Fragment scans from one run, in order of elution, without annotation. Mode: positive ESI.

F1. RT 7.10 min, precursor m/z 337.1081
strong (>30%): 337.106
weak (<5%): 121.106 135.118 168.870 172.022 191.054 202.071 211.977 237.109 284.219 288.994 319.166 335.216

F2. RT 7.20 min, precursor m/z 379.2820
strong (>30%): 379.281
weak (<5%): 124.088 184.075 245.002 251.265 264.273 332.131 337.208 341.334 376.780 377.151 377.325

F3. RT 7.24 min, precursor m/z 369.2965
strong (>30%): 369.297
medium (5-30%): 86.065 97.099 115.041 118.094 123.118 169.121 212.106 321.132 328.240 360.003 367.205 367.306
weak (<5%): 103.078 132.007 193.190 295.148 300.196 352.311 367.096

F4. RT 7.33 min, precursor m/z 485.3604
strong (>30%): 485.356
medium (5-30%): 98.987 151.029 162.112 168.047 186.126 232.169 310.315 338.065 389.932
weak (<5%): 176.999 258.955 258.975 294.853 311.258 313.267 350.304 351.184 360.250 373.028 385.374 467.433 483.121

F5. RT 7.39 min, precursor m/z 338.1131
strong (>30%): 338.109
medium (5-30%): 82.944 123.118 130.992 151.080 254.889 333.180 335.685 336.327

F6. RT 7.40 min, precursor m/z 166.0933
strong (>30%): 124.088
medium (5-30%): 84.959 109.075 125.088

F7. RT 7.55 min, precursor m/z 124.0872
strong (>30%): 124.088
medium (5-30%): 123.080
weak (<5%): 123.955

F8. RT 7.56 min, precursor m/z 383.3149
strong (>30%): 383.312
medium (5-30%): 80.017 85.104 137.063 147.120 161.132 223.091 253.157 273.024 278.184 324.271 348.981 381.191 381.326
weak (<5%): 261.115 366.376

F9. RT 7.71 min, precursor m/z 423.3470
strong (>30%): 423.350
medium (5-30%): 99.082 184.887 187.975 193.162 203.150 216.921 229.194 242.290 252.046 284.209 288.917 337.109 355.397 385.217 385.262 385.775 407.323 408.375 421.211 421.238
weak (<5%): 226.955 377.184

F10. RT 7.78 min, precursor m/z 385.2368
strong (>30%): 385.232
medium (5-30%): 82.943 107.964 120.990 157.064 161.016 181.156 184.893 196.119 207.174 266.847 271.103 280.831 287.122 293.252 296.335 302.053 322.081 322.304 325.138 336.808 338.344 340.348 342.905 345.011 367.337 383.252 383.281

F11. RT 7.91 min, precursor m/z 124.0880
strong (>30%): 124.088
weak (<5%): 84.054 116.972

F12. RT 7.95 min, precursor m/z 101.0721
strong (>30%): 101.071
medium (5-30%): 98.008

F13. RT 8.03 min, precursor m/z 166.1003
strong (>30%): 124.088 166.098
medium (5-30%): 81.048 84.045 120.082 123.077 123.989 125.065 125.093 148.092 149.067

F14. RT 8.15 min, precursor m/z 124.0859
strong (>30%): 124.087
weak (<5%): 83.065 84.058 107.055

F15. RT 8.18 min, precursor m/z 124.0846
strong (>30%): 124.087
weak (<5%): 83.062 115.961 116.983

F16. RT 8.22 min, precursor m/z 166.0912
strong (>30%): 124.088
medium (5-30%): 109.075 123.089 124.049 125.070 148.089 149.070

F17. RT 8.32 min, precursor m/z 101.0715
strong (>30%): 101.073
medium (5-30%): 98.008 99.010

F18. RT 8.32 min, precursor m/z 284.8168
strong (>30%): 80.952 84.079 109.101 126.101 130.030 164.121 166.171 185.893 193.894 214.020 228.122 228.895 230.889 235.894 243.127 257.042 261.871 261.900 263.902 267.144 268.302 279.908 283.148 283.286
medium (5-30%): 123.095 197.196 243.884

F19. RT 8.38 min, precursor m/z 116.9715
strong (>30%): 74.938 92.949 94.944 104.940

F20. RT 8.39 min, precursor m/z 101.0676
strong (>30%): 101.072
medium (5-30%): 89.003

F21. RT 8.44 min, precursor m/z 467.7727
strong (>30%): 108.055 122.109 162.906 183.046 184.897 233.028 243.002 252.876 259.080 261.257 273.232 284.811 291.002 294.317 295.309 300.831 302.810 313.827 324.183 339.294 340.008 365.749 381.042 390.898 415.203 421.358 465.243 467.766

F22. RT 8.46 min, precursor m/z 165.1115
strong (>30%): 124.088
medium (5-30%): 120.079 125.080 165.114
weak (<5%): 107.063 124.939 125.058 149.070

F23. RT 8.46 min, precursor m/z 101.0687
strong (>30%): 101.071
medium (5-30%): 97.006 98.006

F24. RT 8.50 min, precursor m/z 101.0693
strong (>30%): 101.071
weak (<5%): 98.007

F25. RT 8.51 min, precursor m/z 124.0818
strong (>30%): 83.060 107.061 116.965 117.006
medium (5-30%): 108.041

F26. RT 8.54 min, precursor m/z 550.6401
strong (>30%): 115.966 118.096 285.822 298.345
medium (5-30%): 117.094 162.896 179.112 182.882 190.897 244.166 296.263 299.303 371.244 372.916 397.000 408.173 409.805 461.248 480.473 491.358 511.426 521.910 537.868

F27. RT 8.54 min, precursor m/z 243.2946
strong (>30%): 85.105 119.087 128.066 158.077 160.084 184.896 215.861 217.037 225.101 241.300 241.734

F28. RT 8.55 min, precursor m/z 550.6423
strong (>30%): 81.031 87.043 87.974 109.099 125.053 140.069 158.965 167.993 185.889 190.878 190.895 281.297 282.282 296.258 298.353 299.349 344.770 351.966 355.204 369.785 372.129 384.740 503.335 504.671 514.171 525.771

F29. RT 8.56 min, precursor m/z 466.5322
strong (>30%): 466.539
medium (5-30%): 75.997 109.109 125.980 145.104 162.912 172.106 178.979 179.177 184.981 216.925 226.946 242.285 284.813 285.827 295.982 296.829 308.886 330.704 352.785 419.446 452.313 463.845
weak (<5%): 263.954 316.865 446.210

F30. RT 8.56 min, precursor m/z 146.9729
strong (>30%): 123.965
medium (5-30%): 104.038 133.959
weak (<5%): 100.117

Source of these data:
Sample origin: Homo sapiens
Acquired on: impact
Study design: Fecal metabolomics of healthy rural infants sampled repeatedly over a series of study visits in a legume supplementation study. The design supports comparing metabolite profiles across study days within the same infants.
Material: feces
Clinical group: healthy
Extract: ethanol-water (9:1)
Method: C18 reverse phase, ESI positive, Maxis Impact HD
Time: day 18
Dataset: Malawi Legume Study
